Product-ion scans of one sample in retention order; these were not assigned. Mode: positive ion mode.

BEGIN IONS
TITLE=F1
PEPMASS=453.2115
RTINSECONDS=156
230.077 2
312.155 2
313.837 3
315.814 2
323.849 2
328.138 3
356.899 2
360.825 3
361.832 2
371.342 3
395.462 3
398.851 3
409.140 3
413.178 3
416.853 2
432.873 3
451.214 8
453.212 100
END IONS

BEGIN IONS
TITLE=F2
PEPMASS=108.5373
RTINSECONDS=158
89.949 21
89.963 49
98.512 100
99.284 4
99.533 34
END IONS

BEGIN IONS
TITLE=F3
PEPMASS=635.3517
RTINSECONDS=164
153.053 30
217.102 24
239.142 41
241.103 34
259.116 41
275.864 26
285.134 53
296.873 25
299.344 23
303.143 39
347.169 52
391.193 100
435.224 94
504.313 23
563.760 25
603.326 74
604.319 24
609.180 28
END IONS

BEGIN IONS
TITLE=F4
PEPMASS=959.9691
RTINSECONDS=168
331.127 11
557.669 2
607.722 7
677.226 4
732.705 4
752.674 6
768.179 1
775.302 8
779.962 7
795.009 4
796.450 9
801.477 7
907.222 9
915.667 6
922.063 3
923.067 4
933.508 5
959.970 100
END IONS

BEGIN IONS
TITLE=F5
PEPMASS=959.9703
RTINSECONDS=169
134.017 10
157.046 11
189.092 10
427.382 7
475.282 9
590.758 5
609.042 7
626.411 7
702.143 9
744.295 8
760.661 9
769.956 5
867.599 10
887.561 5
903.241 7
941.983 13
958.027 10
959.966 100
END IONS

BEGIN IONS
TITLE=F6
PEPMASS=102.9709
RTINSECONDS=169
84.961 100
102.971 19
END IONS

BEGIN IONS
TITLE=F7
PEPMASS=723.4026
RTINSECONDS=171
109.029 37
133.085 24
153.055 37
241.107 60
259.119 14
285.136 30
303.143 24
329.160 17
347.168 26
391.200 54
435.224 76
436.221 15
479.248 100
480.247 21
523.281 57
524.273 14
567.298 19
691.373 30
END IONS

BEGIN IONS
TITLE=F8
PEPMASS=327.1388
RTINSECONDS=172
144.003 11
174.974 10
181.049 11
187.032 9
207.052 17
233.068 25
251.079 29
254.878 9
263.884 9
269.920 10
277.100 15
283.876 10
304.135 100
305.156 9
308.909 15
314.104 10
321.119 16
325.153 9
END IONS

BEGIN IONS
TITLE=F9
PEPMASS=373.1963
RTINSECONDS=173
89.059 42
109.030 40
173.084 42
207.089 27
217.111 24
229.115 25
234.863 24
261.111 40
261.133 32
267.847 30
271.102 26
301.137 28
305.158 100
305.846 27
329.166 25
331.217 23
341.877 32
354.899 27
END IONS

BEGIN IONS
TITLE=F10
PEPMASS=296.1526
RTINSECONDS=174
123.119 24
163.026 23
167.066 28
172.057 24
180.044 32
194.914 23
207.052 42
209.014 33
220.092 31
247.079 35
248.947 23
250.100 34
250.939 22
251.086 26
260.259 24
275.164 24
281.780 100
287.055 28
END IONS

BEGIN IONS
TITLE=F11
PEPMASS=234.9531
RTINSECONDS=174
145.019 7
157.015 2
163.024 7
165.021 6
171.981 6
173.930 5
191.936 4
193.943 6
198.928 9
200.944 7
211.956 6
216.061 4
216.944 26
217.947 5
223.948 7
234.952 100
END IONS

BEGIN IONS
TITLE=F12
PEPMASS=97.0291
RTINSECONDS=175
78.998 100
END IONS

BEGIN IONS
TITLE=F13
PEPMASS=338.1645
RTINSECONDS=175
222.246 4
265.867 4
274.892 5
282.878 7
284.904 7
294.905 5
299.926 5
300.885 4
306.918 6
307.900 4
314.142 9
320.880 4
325.176 4
328.369 6
335.656 4
336.155 8
336.658 4
338.163 100
END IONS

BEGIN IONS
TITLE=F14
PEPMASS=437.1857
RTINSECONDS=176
189.042 11
205.034 4
251.079 5
277.103 7
321.128 5
332.809 5
355.127 5
368.883 4
376.109 5
384.366 4
392.170 5
403.339 4
406.202 11
414.182 100
414.685 39
414.896 4
415.196 4
430.268 4
END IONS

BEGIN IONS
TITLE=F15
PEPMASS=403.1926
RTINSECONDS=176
153.055 4
160.056 10
173.079 6
182.069 6
189.044 8
217.104 4
233.071 8
241.106 4
251.081 8
252.090 4
277.096 8
305.167 4
321.118 6
379.198 4
381.174 7
387.178 6
387.683 6
403.190 100
END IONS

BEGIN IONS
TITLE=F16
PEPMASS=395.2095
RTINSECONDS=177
89.060 47
125.059 27
173.077 100
178.098 28
217.111 62
261.154 33
295.147 61
305.152 62
314.846 32
318.904 28
336.117 32
349.197 70
350.193 33
353.134 32
359.871 33
378.882 28
393.200 61
393.303 32
END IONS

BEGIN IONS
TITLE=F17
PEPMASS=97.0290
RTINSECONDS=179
97.006 100
END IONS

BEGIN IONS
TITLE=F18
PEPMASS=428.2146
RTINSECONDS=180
89.060 5
109.028 4
153.059 3
177.101 3
195.122 9
217.107 4
239.147 13
305.164 3
347.170 3
351.830 4
362.868 4
376.849 4
410.698 4
425.188 3
425.707 8
426.198 6
426.704 5
428.213 100
END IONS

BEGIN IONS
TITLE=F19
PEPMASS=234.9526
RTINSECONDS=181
100.991 8
103.076 8
169.076 7
193.942 8
198.928 4
214.164 10
215.947 3
216.940 13
217.950 7
232.961 11
234.951 100
END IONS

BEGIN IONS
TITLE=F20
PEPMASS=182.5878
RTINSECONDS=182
88.932 52
114.033 10
123.042 24
133.979 100
141.957 44
142.985 23
159.967 74
160.969 12
163.961 23
164.972 22
166.063 23
170.078 20
172.970 8
173.078 19
178.061 14
179.966 21
END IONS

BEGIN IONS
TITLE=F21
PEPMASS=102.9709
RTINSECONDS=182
79.018 15
84.960 100
88.025 11
END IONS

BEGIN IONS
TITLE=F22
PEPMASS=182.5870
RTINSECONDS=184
97.970 24
118.945 13
121.027 6
124.982 16
130.975 12
131.972 8
141.961 13
148.979 14
159.971 100
164.969 6
172.965 11
177.978 10
178.063 11
180.037 13
END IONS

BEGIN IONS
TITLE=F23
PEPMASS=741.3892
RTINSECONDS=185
263.904 5
265.101 4
297.130 4
418.140 5
421.834 4
436.272 4
454.816 5
470.763 6
520.770 4
524.052 8
534.259 5
559.891 4
656.418 7
662.735 4
680.095 4
706.744 4
739.638 6
741.389 100
END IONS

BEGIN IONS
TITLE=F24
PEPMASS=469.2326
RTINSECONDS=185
173.082 5
188.064 3
207.053 6
217.101 10
226.093 4
233.072 4
261.133 7
273.138 4
277.094 11
305.164 8
321.121 6
349.182 10
358.177 3
370.880 4
393.206 8
395.343 4
457.209 4
469.229 100
END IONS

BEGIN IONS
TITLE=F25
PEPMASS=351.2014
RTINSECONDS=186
89.060 100
97.028 42
164.039 64
175.104 57
177.126 53
235.901 40
246.088 40
249.041 50
268.846 47
286.891 50
289.884 40
308.920 43
310.099 54
311.061 48
311.884 40
327.201 43
328.097 44
349.273 43
END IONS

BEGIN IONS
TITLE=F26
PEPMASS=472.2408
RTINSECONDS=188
89.058 6
133.086 4
153.055 4
177.115 6
195.119 4
197.081 5
233.074 4
239.149 16
277.096 6
285.140 4
305.150 4
327.206 10
329.158 5
469.234 22
469.738 22
470.229 9
470.733 5
472.240 100
END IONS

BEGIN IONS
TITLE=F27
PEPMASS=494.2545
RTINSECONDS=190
195.120 7
239.150 11
241.111 5
277.091 6
283.174 6
321.126 5
327.202 13
329.154 5
355.085 5
391.213 5
393.204 5
394.213 8
429.796 5
441.496 5
469.195 5
491.249 23
491.741 21
494.255 100
END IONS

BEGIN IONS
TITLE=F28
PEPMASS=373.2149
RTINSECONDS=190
133.086 52
161.068 38
166.093 64
177.113 72
198.087 34
240.959 52
262.107 36
287.694 55
307.100 70
321.849 40
343.656 39
351.839 59
353.364 57
354.886 39
356.905 69
358.890 42
359.835 54
373.220 100
END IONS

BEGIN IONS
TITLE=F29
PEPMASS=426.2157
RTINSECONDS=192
167.083 52
227.136 42
253.922 41
266.850 42
269.923 45
275.857 46
315.852 46
337.387 43
344.332 54
356.869 52
371.017 45
372.221 47
384.368 48
385.834 56
396.118 49
404.857 51
424.206 54
426.210 100
END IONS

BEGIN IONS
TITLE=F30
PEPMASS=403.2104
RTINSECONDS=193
83.009 3
89.060 9
133.084 5
177.112 12
233.067 7
234.088 3
240.118 6
254.141 4
277.094 5
283.173 4
284.139 3
303.108 3
350.870 6
381.197 11
381.703 4
386.903 4
395.229 6
403.209 100
END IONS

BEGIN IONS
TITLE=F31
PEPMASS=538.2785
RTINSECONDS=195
133.086 6
195.122 5
196.084 5
241.104 5
251.081 4
283.168 4
285.136 4
305.157 5
327.207 5
347.169 4
391.198 5
393.209 5
437.233 4
523.278 6
535.268 16
535.767 16
536.268 8
538.278 100
END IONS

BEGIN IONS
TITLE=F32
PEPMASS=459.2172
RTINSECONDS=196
89.061 7
133.085 5
181.039 5
189.043 7
207.062 11
233.070 25
251.076 10
277.094 26
321.124 6
370.171 8
393.235 5
414.201 9
425.223 11
428.228 15
436.214 100
436.717 30
437.218 13
457.223 7
END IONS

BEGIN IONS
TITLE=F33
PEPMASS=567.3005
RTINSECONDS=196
89.059 2
179.126 2
197.073 2
228.130 2
251.082 5
277.094 3
321.125 3
393.719 2
533.803 2
546.269 5
546.767 4
555.215 2
556.301 2
557.815 3
564.293 26
564.785 14
565.302 5
567.298 100
END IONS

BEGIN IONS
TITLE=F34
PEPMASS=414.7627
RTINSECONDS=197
89.061 72
133.086 100
166.090 67
177.114 77
199.124 28
210.118 40
215.056 28
314.853 72
332.858 37
350.879 41
353.212 31
368.887 60
386.875 29
388.878 35
396.887 47
398.871 33
412.298 27
413.210 86
END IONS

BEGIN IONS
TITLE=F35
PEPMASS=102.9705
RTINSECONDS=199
82.929 11
84.960 100
102.968 25
END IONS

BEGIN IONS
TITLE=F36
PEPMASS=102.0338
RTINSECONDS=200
81.017 7
84.960 100
88.024 60
97.028 26
100.030 11
END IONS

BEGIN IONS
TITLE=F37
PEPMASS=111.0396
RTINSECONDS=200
79.017 26
87.001 41
88.022 40
91.032 35
97.029 100
99.015 42
END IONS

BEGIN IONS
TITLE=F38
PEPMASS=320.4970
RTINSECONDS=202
152.059 25
174.074 45
181.035 28
183.082 24
189.044 44
196.087 58
223.924 24
227.094 27
241.914 24
241.941 24
242.900 25
251.082 58
252.083 24
277.096 100
284.141 33
293.139 31
301.070 32
309.008 32
END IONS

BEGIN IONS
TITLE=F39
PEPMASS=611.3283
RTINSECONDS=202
89.060 8
95.047 11
133.087 42
177.109 11
239.146 13
243.145 11
269.138 7
302.146 7
393.207 9
401.369 7
427.258 8
437.223 7
590.281 8
608.321 24
608.821 44
609.309 13
609.814 12
611.321 100
END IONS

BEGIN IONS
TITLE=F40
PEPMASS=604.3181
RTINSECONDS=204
89.107 5
133.088 7
207.054 4
214.919 5
233.067 7
285.138 6
349.900 4
354.379 5
356.809 5
393.217 4
394.214 4
402.940 5
476.516 6
567.319 8
586.304 5
601.312 7
601.813 9
604.317 100
END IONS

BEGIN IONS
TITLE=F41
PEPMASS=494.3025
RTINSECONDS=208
89.060 42
107.068 12
133.086 100
177.113 47
207.051 24
232.934 13
241.938 12
283.176 19
327.203 9
328.205 12
446.848 12
458.837 10
473.917 13
477.231 27
477.573 24
479.246 32
479.575 30
479.906 25
END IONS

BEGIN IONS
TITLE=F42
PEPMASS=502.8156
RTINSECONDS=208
89.060 50
133.087 100
166.087 13
177.115 36
188.107 12
189.045 15
210.115 12
221.139 43
283.173 24
286.322 13
343.191 13
363.022 12
464.900 12
470.306 13
471.903 13
477.204 14
486.560 14
501.260 42
END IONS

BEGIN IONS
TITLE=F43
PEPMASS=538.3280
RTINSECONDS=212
89.060 51
117.090 8
131.071 12
133.086 100
157.085 7
175.098 16
177.112 69
178.115 9
199.122 17
221.140 29
233.069 14
243.149 11
265.162 11
283.173 11
303.114 7
327.205 12
479.472 7
523.253 11
END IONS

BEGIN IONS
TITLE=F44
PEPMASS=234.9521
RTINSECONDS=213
107.048 7
129.059 9
145.965 1
156.011 9
188.958 3
200.944 8
202.022 6
203.966 10
209.030 9
209.928 5
216.935 30
220.934 9
226.131 9
234.953 100
END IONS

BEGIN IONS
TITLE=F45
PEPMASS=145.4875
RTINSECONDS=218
97.966 10
99.005 16
106.964 25
108.963 24
115.001 21
115.980 34
124.976 32
126.999 41
127.036 18
129.948 26
133.977 71
139.054 18
142.986 100
END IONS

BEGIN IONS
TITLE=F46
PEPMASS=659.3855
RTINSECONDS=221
89.060 45
133.087 100
134.090 10
175.099 12
177.111 45
178.118 10
188.105 9
219.120 9
221.138 23
254.145 9
283.173 23
309.189 11
327.199 9
331.173 13
391.198 8
567.292 9
655.347 10
659.382 39
END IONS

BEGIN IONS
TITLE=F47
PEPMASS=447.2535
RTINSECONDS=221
80.055 22
89.060 61
133.087 81
166.090 25
174.073 20
175.091 15
177.112 100
199.091 18
210.113 17
221.146 15
226.898 15
232.129 13
233.074 15
244.909 13
254.145 20
283.180 30
317.661 13
331.178 12
END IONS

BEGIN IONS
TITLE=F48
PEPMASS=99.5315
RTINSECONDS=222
79.020 28
82.013 17
87.005 18
88.024 100
88.111 9
91.026 18
97.028 31
END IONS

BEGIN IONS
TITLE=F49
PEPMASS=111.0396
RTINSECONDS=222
86.885 33
88.020 100
92.949 47
105.048 19
END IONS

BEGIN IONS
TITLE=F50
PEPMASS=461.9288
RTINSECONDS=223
89.059 54
133.086 100
137.064 9
166.085 11
174.072 14
177.111 20
188.105 17
221.136 11
232.129 8
233.066 16
251.079 13
262.133 12
277.101 9
283.172 8
332.865 8
391.193 9
410.849 10
446.865 10
END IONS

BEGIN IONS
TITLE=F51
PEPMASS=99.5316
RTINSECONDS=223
79.020 50
84.886 2
88.023 100
91.027 11
96.008 14
97.029 63
END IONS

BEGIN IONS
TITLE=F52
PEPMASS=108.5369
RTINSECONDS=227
79.017 34
87.001 4
88.024 100
89.957 13
END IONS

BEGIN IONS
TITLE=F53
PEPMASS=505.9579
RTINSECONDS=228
89.059 66
90.063 8
102.068 8
107.071 9
133.086 98
155.099 12
164.104 10
177.113 100
199.126 13
210.113 10
219.126 8
221.138 30
265.168 12
283.171 11
309.192 8
327.198 12
498.487 15
503.300 8
END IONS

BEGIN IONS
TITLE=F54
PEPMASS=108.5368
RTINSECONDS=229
87.003 93
88.005 81
88.024 53
89.961 40
90.980 74
91.913 21
97.029 63
100.032 100
END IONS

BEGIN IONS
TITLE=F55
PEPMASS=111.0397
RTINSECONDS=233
74.976 28
75.943 24
79.017 36
79.033 36
80.029 15
81.954 21
87.003 56
88.022 58
90.004 25
91.031 45
97.027 100
99.011 68
100.033 55
END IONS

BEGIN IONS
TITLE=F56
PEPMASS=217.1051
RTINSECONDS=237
84.960 5
124.040 2
164.926 11
170.959 5
170.995 7
174.970 6
206.036 5
206.981 2
212.986 8
214.086 6
217.106 100
END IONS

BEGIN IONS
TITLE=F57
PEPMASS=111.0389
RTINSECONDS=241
87.005 30
89.505 21
90.526 100
97.030 24
98.512 21
99.537 25
106.273 4
107.519 17
108.535 14
END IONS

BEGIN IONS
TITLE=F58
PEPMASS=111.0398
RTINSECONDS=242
87.003 15
91.025 51
96.011 61
97.030 100
100.030 8
102.067 30
END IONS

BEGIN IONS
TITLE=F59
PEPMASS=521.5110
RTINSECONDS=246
133.088 28
177.110 17
210.116 20
221.142 20
245.932 20
277.099 16
283.177 25
327.197 13
395.485 39
493.762 14
498.497 39
498.996 31
499.306 17
506.844 15
507.501 100
507.994 30
510.512 14
516.497 15
END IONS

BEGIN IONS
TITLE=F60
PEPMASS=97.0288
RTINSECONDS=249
88.023 100
END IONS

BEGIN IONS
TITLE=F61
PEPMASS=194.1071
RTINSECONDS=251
138.963 2
140.969 15
145.947 16
149.028 14
158.972 19
159.964 7
163.962 16
174.973 35
175.986 9
176.977 100
177.010 8
177.976 6
181.125 9
188.967 9
END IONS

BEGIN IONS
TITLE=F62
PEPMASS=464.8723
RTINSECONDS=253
143.064 32
155.096 27
227.899 31
276.850 26
281.121 31
314.855 74
332.863 65
350.873 36
368.881 27
374.820 52
377.197 34
392.826 90
411.837 39
425.375 29
428.845 89
446.855 71
463.271 75
464.870 100
END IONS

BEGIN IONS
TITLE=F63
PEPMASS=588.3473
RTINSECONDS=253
103.069 13
157.065 14
189.046 12
211.030 12
267.842 13
315.168 17
319.062 13
370.868 19
380.844 19
449.734 12
492.744 17
497.756 17
501.413 19
518.489 12
567.774 12
576.290 27
585.860 23
588.343 100
END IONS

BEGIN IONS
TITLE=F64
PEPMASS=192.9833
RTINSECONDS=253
116.000 19
116.981 22
158.967 25
160.038 27
174.981 100
175.015 5
175.968 12
176.980 80
192.982 58
END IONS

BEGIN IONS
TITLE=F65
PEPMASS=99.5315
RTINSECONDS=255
79.016 38
88.023 100
91.029 9
97.029 73
END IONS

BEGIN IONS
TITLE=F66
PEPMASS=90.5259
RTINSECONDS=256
79.015 31
88.023 100
88.530 11
END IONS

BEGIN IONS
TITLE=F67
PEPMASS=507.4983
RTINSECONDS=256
133.089 31
144.076 20
165.876 16
229.947 17
245.145 17
277.092 38
306.979 14
320.914 19
341.052 15
408.443 17
414.841 17
457.251 15
468.402 16
490.011 16
498.489 49
498.992 15
505.298 16
507.494 100
END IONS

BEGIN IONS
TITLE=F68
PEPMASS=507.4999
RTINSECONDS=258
89.058 15
133.086 19
166.089 12
177.113 22
214.926 8
250.915 11
350.334 10
410.342 9
416.463 11
424.706 9
433.942 9
457.147 8
487.472 10
496.790 9
498.487 30
504.284 10
504.800 16
507.500 100
END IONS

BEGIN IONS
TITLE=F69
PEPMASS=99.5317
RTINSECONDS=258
79.018 66
87.002 7
88.022 100
96.010 18
97.029 54
END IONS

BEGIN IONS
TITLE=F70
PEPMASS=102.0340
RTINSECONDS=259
79.018 62
83.019 3
84.959 50
88.024 76
91.028 7
97.028 100
98.026 6
END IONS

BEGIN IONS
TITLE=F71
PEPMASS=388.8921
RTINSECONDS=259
182.099 10
212.052 17
237.873 11
246.853 11
264.899 10
290.891 12
296.840 10
297.900 12
310.911 16
316.855 13
330.869 11
353.874 10
368.880 29
369.865 13
370.897 28
386.893 17
386.929 16
388.891 100
END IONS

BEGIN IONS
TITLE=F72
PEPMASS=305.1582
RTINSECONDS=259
137.059 16
182.996 7
224.893 8
230.872 3
230.931 4
242.905 10
248.957 5
251.071 7
258.933 6
266.010 9
277.934 2
286.927 4
289.047 4
294.881 9
303.169 3
305.158 100
END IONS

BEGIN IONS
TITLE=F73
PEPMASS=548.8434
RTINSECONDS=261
103.064 44
117.089 84
133.084 100
199.087 36
207.058 37
221.993 40
233.073 50
245.875 39
251.076 50
409.851 36
446.365 42
456.026 40
461.820 36
468.234 45
469.467 53
502.608 41
526.498 39
529.756 41
END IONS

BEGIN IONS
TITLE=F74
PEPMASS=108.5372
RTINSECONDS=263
79.015 65
88.022 92
89.963 100
91.030 88
96.011 63
97.031 62
END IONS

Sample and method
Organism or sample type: Homo sapiens
MS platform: maXis
Material: facial skin swab
Extract: ethanol-water 1:1
Method: C18 reverse phase, ESI positive, maXis
Clinical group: healthy
Title: Shiseido skin samples
